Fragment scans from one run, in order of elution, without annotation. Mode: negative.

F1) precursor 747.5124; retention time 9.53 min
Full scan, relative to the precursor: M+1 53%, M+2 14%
Product m/z | Abundance
78.959 | 7
152.995 | 168
153.999 | 8
171.007 | 6
255.233 | 147
256.237 | 31
281.249 | 316
281.344 | 6
282.252 | 61
283.244 | 32
283.264 | 427
283.342 | 5
284.247 | 8
284.268 | 95
285.272 | 14
327.234 | 50
328.237 | 16
391.225 | 28
392.231 | 9
417.241 | 9
419.258 | 336
419.378 | 7
420.261 | 82
421.264 | 13
437.269 | 191
438.272 | 50
439.275 | 9
463.227 | 41
464.229 | 14
465.265 | 16
481.234 | 7
483.273 | 20
491.281 | 8
509.291 | 6
747.515 | 999

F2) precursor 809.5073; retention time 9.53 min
Product m/z | Abundance
96.960 | 20
152.995 | 19
283.264 | 51
303.234 | 19
419.258 | 90
420.260 | 21
437.269 | 36
439.227 | 18
553.271 | 23
723.499 | 158
724.503 | 72
725.506 | 22
809.507 | 999

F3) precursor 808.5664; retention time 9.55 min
Product m/z | Abundance
96.960 | 7
152.995 | 16
283.264 | 58
284.268 | 11
303.233 | 20
419.258 | 116
420.260 | 22
437.269 | 44
438.272 | 9
439.226 | 20
553.271 | 14
723.499 | 192
723.629 | 7
724.503 | 79
725.506 | 19
808.558 | 999

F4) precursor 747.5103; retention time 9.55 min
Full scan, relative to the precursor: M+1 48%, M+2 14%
Product m/z | Abundance
78.959 | 7
152.995 | 162
154.000 | 6
171.006 | 7
255.233 | 117
256.236 | 24
281.249 | 251
282.253 | 50
283.242 | 27
283.264 | 453
284.246 | 10
284.268 | 91
285.272 | 12
327.233 | 65
328.237 | 15
391.226 | 29
417.243 | 9
419.258 | 357
419.366 | 8
419.382 | 7
420.261 | 105
421.263 | 15
437.269 | 198
437.380 | 6
438.271 | 54
439.274 | 8
463.228 | 60
464.230 | 15
465.262 | 16
481.236 | 12
482.241 | 6
483.272 | 23
747.513 | 999

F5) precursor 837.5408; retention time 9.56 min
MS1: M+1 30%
Product m/z | Abundance
152.996 | 22
283.264 | 39
284.268 | 42
285.271 | 20
327.233 | 10
328.238 | 9
419.257 | 41
420.261 | 62
421.263 | 39
422.265 | 10
437.268 | 15
438.271 | 25
439.272 | 15
464.233 | 10
465.234 | 8
748.503 | 29
749.506 | 177
750.508 | 83
751.512 | 16
766.538 | 9
837.535 | 999

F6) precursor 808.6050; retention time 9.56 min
Product m/z | Abundance
96.960 | 22
152.995 | 89
283.265 | 258
284.268 | 49
303.233 | 113
419.258 | 515
420.261 | 120
437.268 | 229
438.271 | 52
439.227 | 104
440.231 | 24
553.273 | 29
723.500 | 999
723.622 | 22
724.503 | 445
725.506 | 91

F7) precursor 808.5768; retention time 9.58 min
Product m/z | Abundance
152.995 | 18
283.264 | 63
284.268 | 10
303.233 | 20
419.258 | 116
420.261 | 25
437.268 | 47
438.272 | 10
439.226 | 18
723.499 | 197
724.503 | 88
725.507 | 17
808.566 | 999

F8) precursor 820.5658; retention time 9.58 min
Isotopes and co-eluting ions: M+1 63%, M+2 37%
Product m/z | Abundance
419.259 | 6
820.564 | 999

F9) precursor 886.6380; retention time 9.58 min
Product m/z | Abundance
152.996 | 167
223.002 | 190
241.012 | 752
242.016 | 67
259.244 | 54
283.265 | 592
284.268 | 147
297.038 | 125
303.233 | 512
304.237 | 160
419.258 | 642
420.261 | 289
439.227 | 79
581.311 | 622
582.315 | 374
583.317 | 75
599.322 | 126
600.325 | 64
601.281 | 106
602.283 | 73
886.637 | 999

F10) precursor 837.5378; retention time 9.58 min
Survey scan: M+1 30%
Product m/z | Abundance
152.995 | 15
283.265 | 29
284.268 | 30
285.270 | 13
327.233 | 8
419.258 | 26
420.261 | 38
421.263 | 30
422.267 | 6
437.269 | 8
438.271 | 18
439.274 | 12
464.230 | 6
747.499 | 7
748.503 | 22
749.506 | 129
750.509 | 52
751.513 | 8
837.533 | 999

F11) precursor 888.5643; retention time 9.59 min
Product m/z | Abundance
152.996 | 10
223.002 | 10
241.012 | 44
242.015 | 13
243.016 | 10
283.265 | 25
284.267 | 24
285.271 | 8
303.233 | 22
304.238 | 25
305.239 | 9
419.258 | 21
420.261 | 35
421.263 | 21
581.312 | 11
582.315 | 28
583.318 | 35
584.321 | 8
603.288 | 9
888.563 | 999

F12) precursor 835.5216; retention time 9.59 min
Product m/z | Abundance
78.958 | 9
152.996 | 175
283.244 | 31
283.264 | 458
284.247 | 12
284.268 | 134
285.271 | 15
327.234 | 88
328.237 | 34
419.258 | 687
420.261 | 270
421.263 | 54
437.268 | 286
438.272 | 111
439.274 | 25
463.227 | 110
464.230 | 45
465.234 | 12
481.237 | 19
747.500 | 883
747.642 | 11
747.674 | 9
748.503 | 878
748.645 | 12
748.680 | 10
749.506 | 290
750.509 | 66
751.514 | 11
835.520 | 999

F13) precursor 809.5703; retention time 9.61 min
Product m/z | Abundance
152.996 | 47
283.265 | 137
284.268 | 23
303.233 | 54
304.237 | 12
419.258 | 271
420.261 | 63
421.263 | 11
437.269 | 108
438.271 | 24
439.227 | 48
440.230 | 12
457.238 | 8
723.499 | 443
723.646 | 9
723.674 | 7
724.503 | 233
724.648 | 8
725.507 | 60
726.510 | 10
809.568 | 999

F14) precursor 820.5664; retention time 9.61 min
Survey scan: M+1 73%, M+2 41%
Product m/z | Abundance
419.257 | 9
820.557 | 999

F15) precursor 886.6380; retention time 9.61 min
Product m/z | Abundance
152.996 | 196
223.001 | 198
241.012 | 813
242.016 | 87
283.265 | 632
284.268 | 151
297.039 | 119
303.234 | 516
304.237 | 180
419.258 | 707
420.261 | 311
439.226 | 94
581.312 | 660
582.315 | 407
583.317 | 89
599.323 | 133
600.326 | 76
601.280 | 123
602.283 | 74
886.637 | 999

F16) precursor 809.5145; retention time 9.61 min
Product m/z | Abundance
152.995 | 74
283.265 | 210
284.268 | 41
303.233 | 74
304.236 | 16
419.258 | 408
420.261 | 94
421.264 | 19
437.268 | 166
438.272 | 35
439.227 | 65
440.231 | 17
457.236 | 13
723.500 | 704
723.665 | 17
724.503 | 342
724.647 | 8
725.506 | 88
726.512 | 12
809.512 | 999

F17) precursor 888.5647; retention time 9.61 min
Product m/z | Abundance
152.996 | 10
223.001 | 11
241.012 | 39
242.016 | 13
243.016 | 11
283.265 | 26
284.268 | 22
285.271 | 9
303.233 | 20
304.237 | 19
305.239 | 9
419.258 | 19
420.261 | 27
421.262 | 21
581.312 | 10
582.315 | 31
583.317 | 32
584.320 | 10
601.330 | 7
888.563 | 999

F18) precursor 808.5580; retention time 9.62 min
Product m/z | Abundance
152.995 | 60
283.265 | 170
284.268 | 30
303.233 | 68
304.238 | 15
419.258 | 379
420.262 | 72
421.263 | 8
437.268 | 145
438.271 | 30
439.227 | 55
440.229 | 13
457.237 | 11
723.499 | 667
723.641 | 11
723.673 | 10
724.503 | 299
725.507 | 67
808.558 | 999

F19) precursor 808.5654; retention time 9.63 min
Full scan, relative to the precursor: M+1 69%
Product m/z | Abundance
152.996 | 44
283.264 | 124
284.268 | 18
303.234 | 49
304.237 | 8
419.258 | 267
420.261 | 54
421.264 | 6
437.269 | 102
438.272 | 19
439.226 | 43
440.230 | 10
457.237 | 7
723.500 | 487
723.638 | 6
723.672 | 6
724.503 | 228
725.506 | 48
808.563 | 999

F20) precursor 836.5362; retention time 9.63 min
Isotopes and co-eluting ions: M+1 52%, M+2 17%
Product m/z | Abundance
152.995 | 26
283.243 | 6
283.265 | 64
284.268 | 41
285.270 | 7
327.233 | 13
328.236 | 10
419.258 | 84
420.261 | 83
421.264 | 19
437.268 | 34
438.271 | 28
439.275 | 9
463.227 | 8
464.231 | 16
465.237 | 6
553.270 | 5
747.500 | 20
748.502 | 215
748.659 | 7
749.508 | 152
749.647 | 5
750.513 | 41
751.518 | 10
766.542 | 6
836.533 | 999

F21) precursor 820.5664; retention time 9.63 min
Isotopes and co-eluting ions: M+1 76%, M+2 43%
Product m/z | Abundance
419.259 | 6
820.565 | 999

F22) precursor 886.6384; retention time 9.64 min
Product m/z | Abundance
152.995 | 185
223.001 | 206
241.012 | 801
242.016 | 84
259.243 | 69
283.265 | 621
284.268 | 154
297.039 | 131
303.233 | 533
304.237 | 178
419.258 | 765
420.261 | 318
439.227 | 102
581.312 | 675
582.315 | 430
583.317 | 92
599.323 | 135
600.326 | 72
601.281 | 111
602.283 | 69
886.637 | 999

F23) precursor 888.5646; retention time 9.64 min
Product m/z | Abundance
152.995 | 12
223.001 | 8
241.012 | 38
242.016 | 9
243.017 | 9
283.264 | 23
284.269 | 18
285.270 | 9
303.233 | 23
304.237 | 22
305.240 | 11
419.258 | 22
420.262 | 28
421.263 | 16
581.312 | 9
582.315 | 28
583.318 | 28
584.322 | 10
601.328 | 7
816.560 | 12
888.563 | 999

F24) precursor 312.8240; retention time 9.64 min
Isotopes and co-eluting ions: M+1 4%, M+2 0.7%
Product m/z | Abundance
126.905 | 999
126.968 | 11
126.981 | 11
255.234 | 16
271.052 | 18

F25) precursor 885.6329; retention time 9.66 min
Product m/z | Abundance
152.996 | 84
223.002 | 105
241.012 | 427
242.016 | 32
259.023 | 23
259.243 | 31
283.265 | 275
284.268 | 55
297.039 | 70
303.233 | 293
304.237 | 62
305.240 | 10
315.050 | 19
419.258 | 462
420.261 | 120
421.265 | 20
437.268 | 45
438.273 | 12
439.227 | 73
440.230 | 16
581.312 | 468
582.315 | 152
583.317 | 36
599.322 | 85
600.326 | 27
601.281 | 85
602.284 | 28
826.682 | 9
885.634 | 999

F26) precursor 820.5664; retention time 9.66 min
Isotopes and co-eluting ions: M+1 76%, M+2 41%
Product m/z | Abundance
283.266 | 5
419.259 | 6
723.499 | 6
789.511 | 5
820.565 | 999

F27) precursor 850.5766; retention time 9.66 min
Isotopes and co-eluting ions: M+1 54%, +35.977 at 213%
Product m/z | Abundance
849.552 | 20
850.576 | 999
850.726 | 14
850.963 | 6

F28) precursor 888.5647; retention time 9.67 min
Product m/z | Abundance
152.995 | 11
223.002 | 10
241.012 | 35
242.016 | 12
243.016 | 12
283.265 | 22
284.268 | 23
285.271 | 10
303.233 | 23
304.237 | 20
305.242 | 11
419.259 | 19
420.262 | 30
421.263 | 19
581.310 | 10
582.315 | 29
583.317 | 32
584.321 | 8
816.557 | 16
817.562 | 9
888.563 | 999

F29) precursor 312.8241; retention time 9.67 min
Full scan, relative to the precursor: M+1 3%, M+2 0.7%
Product m/z | Abundance
126.905 | 999
126.969 | 19
126.981 | 10
199.031 | 11
271.052 | 21

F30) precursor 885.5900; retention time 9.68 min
Product m/z | Abundance
152.996 | 56
223.001 | 72
241.012 | 300
242.016 | 21
259.022 | 15
259.243 | 22
283.265 | 197
284.268 | 33
297.039 | 50
303.233 | 207
304.237 | 43
315.049 | 14
419.258 | 338
420.262 | 87
421.263 | 13
437.269 | 28
439.227 | 45
440.230 | 12
581.312 | 336
582.315 | 115
583.317 | 24
599.323 | 60
600.326 | 21
601.281 | 62
602.283 | 20
826.680 | 9
885.596 | 999
